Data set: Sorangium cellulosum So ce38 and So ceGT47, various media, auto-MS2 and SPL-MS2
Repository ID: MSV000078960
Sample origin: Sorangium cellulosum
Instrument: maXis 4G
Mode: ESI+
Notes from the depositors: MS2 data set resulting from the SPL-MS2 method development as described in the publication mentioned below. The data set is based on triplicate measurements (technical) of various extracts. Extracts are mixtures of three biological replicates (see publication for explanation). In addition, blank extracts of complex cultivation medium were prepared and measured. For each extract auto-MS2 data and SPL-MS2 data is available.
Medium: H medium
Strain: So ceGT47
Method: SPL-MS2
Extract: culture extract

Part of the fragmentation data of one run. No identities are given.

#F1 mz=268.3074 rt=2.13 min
>25%: m/z 209.1287
5-25%: m/z 210.1309 226.1547 227.1590
<5%: m/z 181.1341

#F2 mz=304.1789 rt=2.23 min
>25%: m/z 217.1340 245.1283 304.1766
5-25%: m/z 175.0868 200.1085 216.1488 218.1375 244.1457 246.1315 249.0973 270.1227 287.1498

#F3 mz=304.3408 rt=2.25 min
>25%: m/z 217.1339 245.1284
5-25%: m/z 175.0869 200.1082 218.1364 244.1441 246.1320 287.1501

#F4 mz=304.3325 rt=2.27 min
>25%: m/z 217.1341 245.1288
5-25%: m/z 175.0870 200.1074 218.1381 244.1454 246.1324 287.1489

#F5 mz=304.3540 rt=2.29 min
>25%: m/z 217.1336 245.1286
5-25%: m/z 175.0881 200.1074 218.1382 246.1304 261.1243 287.1500
<5%: m/z 172.1124 259.1552 270.1265

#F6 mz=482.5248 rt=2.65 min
>25%: m/z 270.1448
5-25%: m/z 173.0929 185.1644 271.1481 284.1620
<5%: m/z 213.1597

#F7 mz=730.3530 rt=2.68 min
>25%: m/z 730.3494
5-25%: m/z 255.1447
<5%: m/z 256.1502 281.1742 285.1458 296.1262 318.1851 327.6792 360.8565 385.1996 410.2200 465.7307 478.2551 482.2962 483.2404 487.7808 488.2805 488.7818 506.2526 522.7491

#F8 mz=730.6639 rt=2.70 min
>25%: m/z 255.1446 296.1268 402.2131 450.2146 478.2598 481.7218 482.2930 487.7814 555.2816 701.3382
5-25%: m/z 257.1481 317.1842 365.6812 405.1996 431.1929 488.2825 532.2806

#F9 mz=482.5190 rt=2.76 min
>25%: m/z 270.1446
5-25%: m/z 173.0925 271.1476
<5%: m/z 213.1583

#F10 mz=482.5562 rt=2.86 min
>25%: m/z 270.1446
5-25%: m/z 173.0919 174.0956 185.1643 271.1480
<5%: m/z 197.1304 237.1234

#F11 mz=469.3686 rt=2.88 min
>25%: m/z 147.1132 183.1138 197.1282 244.1662 260.1973
5-25%: m/z 184.1114 213.1276 226.1539 246.1794 261.1991 345.1779 349.1907 365.7064 379.1945 383.2023 391.2237 393.2161 394.1942 421.8897 439.2310 441.2285 448.2501

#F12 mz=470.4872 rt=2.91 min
>25%: m/z 183.1135 197.1286 246.1801 260.1964 413.7149 423.7501
5-25%: m/z 147.1144 198.1316 211.1070 225.1220 228.1699 244.1286 244.1663 261.1993 315.8269 323.1687 324.1902 356.1731 359.2629 372.1917 414.2102 468.2491

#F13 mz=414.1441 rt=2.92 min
>25%: m/z 221.1033 249.0979 272.1709 365.1917 400.2658
5-25%: m/z 159.0919 176.0827 197.1295 199.1065 204.0793 222.1060 235.1205 250.0999 254.1606 255.1455 267.1072 286.1865 303.1451 314.2083 348.1674 383.2411 401.2680

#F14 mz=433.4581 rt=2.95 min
>25%: m/z 286.1511
5-25%: m/z 209.0920 240.1448 251.1138 268.1401 269.1252 287.1532 305.1598
<5%: m/z 166.0870

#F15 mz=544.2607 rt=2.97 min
>25%: m/z 245.1133
5-25%: m/z 187.0728 197.1283 246.1155 358.2009 422.2319 533.2705
<5%: m/z 188.0740

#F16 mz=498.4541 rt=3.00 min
>25%: m/z 175.1194 197.1287 257.1607 496.2874
5-25%: m/z 158.0927 225.1243 255.1448 258.1632 274.1874 296.1963 324.1911 370.2444 456.2803 480.2928 481.2770

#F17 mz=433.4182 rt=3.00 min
>25%: m/z 209.0917 268.1396 286.1509 287.1538
5-25%: m/z 166.0883 240.1403 251.1116 257.1596 286.1871 297.1444 305.1573 374.1715

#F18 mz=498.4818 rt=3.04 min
>25%: m/z 175.1190 197.1278 213.1252 255.1486 257.1607 272.1735 292.1639 333.1818 335.1754 349.6828 361.2058 382.2140 390.2299 424.7373 429.2313 456.2817 488.7312 496.2863
5-25%: m/z 259.1643 309.1916 415.2229 469.2852

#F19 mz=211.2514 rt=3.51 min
>25%: m/z 154.0747 183.1494
5-25%: m/z 153.0665 155.0789 155.1557 166.1236 184.1516 194.1176

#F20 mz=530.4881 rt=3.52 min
>25%: m/z 255.1448
5-25%: m/z 175.1189 211.1447 212.1402 223.1125 230.1495 231.1120 244.1296 245.1314 256.1490 272.1705 321.1542 371.2258 417.2200 419.2042 483.2121 488.2448 528.2522 528.2818

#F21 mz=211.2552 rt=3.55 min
>25%: m/z 154.0751 183.1493
5-25%: m/z 155.1555 184.1516 194.1179 209.1292

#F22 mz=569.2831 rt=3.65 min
>25%: m/z 255.1444 569.2818
5-25%: m/z 211.1451 253.9980 256.1487 264.0548 270.1443 272.1709 356.0695
<5%: m/z 213.1241 230.1143 244.1648 253.1609 310.0589 311.0662 327.1657 357.0667 358.2192 362.1794 464.2410 466.7478 527.2585

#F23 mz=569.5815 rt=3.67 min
>25%: m/z 255.1452
5-25%: m/z 175.1189 211.1457 230.1503 256.1471 264.0553 270.1234 270.1439 272.1720 298.1180
<5%: m/z 327.1661 343.2070 356.0646 359.6989 567.2875

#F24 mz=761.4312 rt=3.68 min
>25%: m/z 569.2798 761.4276
5-25%: m/z 185.0925 211.1429 213.1215 244.1304 327.1712 365.1904 432.2413 556.2635 570.2869 758.3416 759.4000
<5%: m/z 255.1421 462.2289 601.2695

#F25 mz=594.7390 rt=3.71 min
>25%: m/z 185.1649 213.1599 235.1444 263.1391 376.2232 377.2256
5-25%: m/z 186.1717 211.1455 214.1620 219.1334 236.1478 249.1603 264.1411 270.1440 277.1542 331.2025 357.2108 364.1857 365.1920 382.1966 383.2003 475.2903

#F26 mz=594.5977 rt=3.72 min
>25%: m/z 213.1601 235.1442 263.1389 376.2220 382.1960
5-25%: m/z 185.1659 214.1640 219.1359 264.1420 270.1462 277.1550 331.2007 340.1709 349.6645 364.1873 377.2251 383.1996 427.2171 447.2987 475.2907 569.2808 570.2867

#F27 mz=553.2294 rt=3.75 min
>25%: m/z 231.1126 277.1184
5-25%: m/z 166.0869 232.1165 259.1074 277.1547 278.1213
<5%: m/z 278.1575

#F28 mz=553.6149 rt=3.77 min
>25%: m/z 231.1124 277.1180 277.1547
5-25%: m/z 166.0869 211.1449 232.1158 249.1605 259.1079 278.1215 278.1590 487.2538

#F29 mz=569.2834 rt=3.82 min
>25%: m/z 244.1295 567.3484 569.2806
5-25%: m/z 183.1496 211.1439 212.1459 227.1021 245.1322 246.1445 253.9996 255.1463 270.1453 324.2309 325.1504 326.2412 343.2308 357.2118 454.2657 551.2671
<5%: m/z 325.2312 463.7380 540.2596

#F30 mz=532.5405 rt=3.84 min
>25%: m/z 240.1460 251.1142 268.1392 274.1377 286.1512 322.1868 339.2122 350.1829 383.2044 385.2191 500.7631 501.2651 530.2704
5-25%: m/z 209.0932 211.1463 226.1173 269.1448 367.2090 370.1893 386.2249 473.2374 521.7719

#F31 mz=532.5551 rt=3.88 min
>25%: m/z 197.1294 213.0878 244.1284 251.1138 265.1559 268.1399 274.1397 286.1502 307.1729 348.1668 350.1814 374.7114 380.1766 381.2069 385.2203 391.2124 401.7118 406.1944 431.2486 451.1994 529.2808 530.2755

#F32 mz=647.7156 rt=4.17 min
>25%: m/z 260.1970 360.1558 388.1493 407.2654
5-25%: m/z 233.1659 241.0815 242.1877 261.1594 261.1999 270.1420 270.1800 361.1549 389.1525 408.2672 473.2403 474.2417 501.2352 502.2354 519.7622 536.3008 588.2877 629.3243

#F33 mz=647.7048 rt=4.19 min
>25%: m/z 260.1971 388.1502 407.2644
5-25%: m/z 213.0870 219.1494 233.1655 241.0847 242.1857 247.1446 261.2001 270.1455 325.1868 334.6891 351.2005 360.1555 361.1590 389.1526 408.2698 473.2381 501.2332 550.2806 630.3196

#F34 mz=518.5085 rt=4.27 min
>25%: m/z 231.1129 260.1968
5-25%: m/z 147.1138 232.1172 242.1868 259.1073 261.1993 294.1808 372.1908 407.2649
<5%: m/z 213.1255 225.1613 233.1652 270.1795 500.2868

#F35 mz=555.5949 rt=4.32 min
>25%: m/z 244.1294
5-25%: m/z 185.1662 213.1248 213.1593 227.1045 245.1328 313.1298 343.1945
<5%: m/z 186.1671 246.1371 255.1453 267.1343 312.2313 398.1604

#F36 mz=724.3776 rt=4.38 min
>25%: m/z 724.3766
<5%: m/z 213.1239 217.1328 229.1173 245.1301 263.1406 268.1651 270.1455 285.1225 323.1736 348.1681 356.2067 365.1922 366.1946 445.2184 539.7802 564.2926 592.2802 609.3128 627.3226 628.3301 722.8625

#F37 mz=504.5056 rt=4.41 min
>25%: m/z 173.0922 185.1287 245.0915 320.1597
5-25%: m/z 157.1346 183.1484 211.1443 217.1311 223.1083 245.1294 246.0961 260.1958 261.1559 275.1047 311.2043 321.1608 330.1783 332.1968 374.7233 392.2172 456.2261 487.2721

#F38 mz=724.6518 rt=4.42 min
>25%: m/z 245.1275 270.1442 341.1829 348.1655 356.2089 360.1905 365.1938 366.1959 564.2911 581.3180 627.3210
5-25%: m/z 226.1550 244.1306 245.0926 349.1688 398.1660 413.2017 445.2182 539.7795 609.3117 722.3489 722.8571

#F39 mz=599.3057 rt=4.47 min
>25%: m/z 369.1772 397.1714 398.1752
5-25%: m/z 183.1143 201.1234 203.1410 211.1446 213.1239 229.1564 244.1304 284.0869 296.1964 351.1652 367.2348 370.1795 464.2499 482.2608 510.2528 597.3699
<5%: m/z 323.1721 364.2000 399.1811

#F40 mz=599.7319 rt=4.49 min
>25%: m/z 268.1650 369.1769 370.1801 397.1709 398.1752
5-25%: m/z 203.1397 211.1446 229.1537 244.1288 284.0883 340.1931 351.1645 353.2544 367.2319 381.2475 429.2675 473.2380 480.3153 482.2597 510.2561 576.3368 597.3726

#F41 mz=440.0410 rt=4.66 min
>25%: m/z 183.1499 211.1447 229.1556 326.2067
5-25%: m/z 184.1521 212.1462 215.1406 230.1578 231.1685 290.1880 324.2269 325.2318 327.2112 328.1984 328.2235 353.6976 376.2220 398.1857 421.7257 430.2273

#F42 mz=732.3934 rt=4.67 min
>25%: m/z 732.3911
5-25%: m/z 213.1232 246.1811 312.1564 326.1692 340.1513 341.1544 376.2170 378.2001 393.2511 439.2911 450.5111 459.2242 487.2185 488.2216 490.2368 506.3299 520.2748 584.2761 586.2820 729.3969 730.3835

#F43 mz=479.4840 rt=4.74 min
>25%: m/z 217.1555 235.1077 263.1027
5-25%: m/z 233.1654 236.1099 264.1039
<5%: m/z 219.1489 261.1570 267.1351

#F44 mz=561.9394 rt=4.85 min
>25%: m/z 197.1285 233.1282 261.1234 368.1604 465.2125
5-25%: m/z 169.1342 188.0708 205.0971 234.1325 261.1580 262.1262 279.1348 360.1905 361.1946 369.1622 378.2016 466.2157
<5%: m/z 198.1319 350.1727 376.2216 447.2010

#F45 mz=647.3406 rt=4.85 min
>25%: m/z 249.1601 260.1611 388.1862 389.1891 473.2750 501.2702
5-25%: m/z 187.1082 197.1284 225.1233 250.1626 261.1638 277.1538 360.1899 361.1943 390.1919 423.2250 465.2139 474.2767 502.2723 644.3559 645.3661 647.3425

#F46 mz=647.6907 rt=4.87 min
>25%: m/z 249.1598 260.1607 388.1859 473.2752
5-25%: m/z 187.1083 197.1294 242.1491 243.1341 250.1612 261.1643 277.1546 316.1488 360.1918 389.1880 423.2226 425.2278 466.3020 474.2793 501.2687 502.2732 644.3574 645.3678

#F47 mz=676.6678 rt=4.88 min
>25%: m/z 341.1091 426.1978 454.1925
5-25%: m/z 223.1079 261.1607 313.1138 342.1131 408.1874 427.2001 455.1955 601.2595
<5%: m/z 258.1447 340.1248 428.2040

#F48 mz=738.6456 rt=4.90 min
>25%: m/z 207.1234 235.1169 417.1879 431.2391 459.2329 514.2390 515.2437 578.3089 606.3024
5-25%: m/z 236.1246 280.1313 382.1865 432.2444 460.2382 497.2140 553.2876 579.3074 607.3092 624.3067 721.3256 735.3281 735.3590

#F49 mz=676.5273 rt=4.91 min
>25%: m/z 341.1095 426.1975 454.1929
5-25%: m/z 213.1253 223.1080 258.1452 313.1144 336.1916 342.1110 376.2253 408.1860 408.2109 409.1906 427.1999 434.2348 455.1969 456.1996 530.7902 565.7781 588.3042 601.2658 673.3483

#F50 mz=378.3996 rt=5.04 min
>25%: m/z 219.1492
5-25%: m/z 220.1523 229.1550 231.1700 232.1727 247.1442 285.1281

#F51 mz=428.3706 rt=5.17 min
>25%: m/z 235.1077 236.1106
5-25%: m/z 189.1041 197.1302 218.0805 263.1031 313.1561 365.1879 417.2222

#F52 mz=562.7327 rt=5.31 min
>25%: m/z 235.1072 300.1914
5-25%: m/z 169.0987 197.1286 203.1393 236.1115 247.1100 263.1020 301.1947 304.1325 360.1543
<5%: m/z 245.1279

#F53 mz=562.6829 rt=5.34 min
>25%: m/z 235.1087 300.1912
5-25%: m/z 169.0972 203.1378 247.1104 263.1015 301.1943 304.1315 360.1555 431.1907
<5%: m/z 197.1282 213.0870 217.1370 236.1111 282.1818 360.1933 361.1602

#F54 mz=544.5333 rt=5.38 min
>25%: m/z 173.0922 320.1593
5-25%: m/z 174.0955 197.1295 217.1336 225.1234 245.1299 258.1612 283.1436 321.1591 372.1917 475.2898
<5%: m/z 198.1317 244.1266 245.1847 257.1284 419.1972 465.2405 516.7366 537.7463

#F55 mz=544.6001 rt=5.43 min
>25%: m/z 173.0926 197.1279 320.1596
5-25%: m/z 174.0958 183.1491 211.1428 215.1376 217.1344 225.1224 245.1294 253.1243 284.1024 321.1597 372.1903
<5%: m/z 187.0851 201.1201 229.1570 263.1379 298.1781 302.1514 316.1680 501.2786

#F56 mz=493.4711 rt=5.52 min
>25%: m/z 235.1077 263.1026
5-25%: m/z 189.1027 215.1362 217.1343 231.1702 236.1103 245.1295 253.1187 264.1041
<5%: m/z 247.1447 362.1693

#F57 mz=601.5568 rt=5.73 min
>25%: m/z 217.1341 245.1287 278.1137 279.1704 295.1402 323.1342 376.2223 425.1812 442.2079 470.2032
5-25%: m/z 226.0824 298.1207 306.1075 324.1174 324.1378 355.1764 377.2265 385.1489 443.2088 473.2471 501.2322 584.2687

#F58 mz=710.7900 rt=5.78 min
>25%: m/z 351.2024 379.1972 464.2863 465.2895 492.2808
5-25%: m/z 183.1496 227.1754 240.1710 268.1654 352.2051 380.2001 429.2682 466.2912 493.2843 563.3533 591.3492 592.3524
<5%: m/z 564.3571 692.3954

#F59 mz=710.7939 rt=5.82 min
>25%: m/z 379.1973 464.2862 465.2891 492.2819
5-25%: m/z 227.1753 240.1705 268.1653 351.2012 352.2047 380.2005 429.2706 493.2838 563.3547 591.3497 592.3496
<5%: m/z 367.2342 368.7170 692.3972

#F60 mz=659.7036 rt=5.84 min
>25%: m/z 233.1653 261.1591 262.1632 360.2275 361.2297
5-25%: m/z 187.1089 197.1299 205.0966 227.1753 229.1177 229.1582 247.1456 286.1726 300.1916 316.1830 360.1569 362.2067 445.3181 473.3086 479.2446 657.3694
<5%: m/z 188.0694
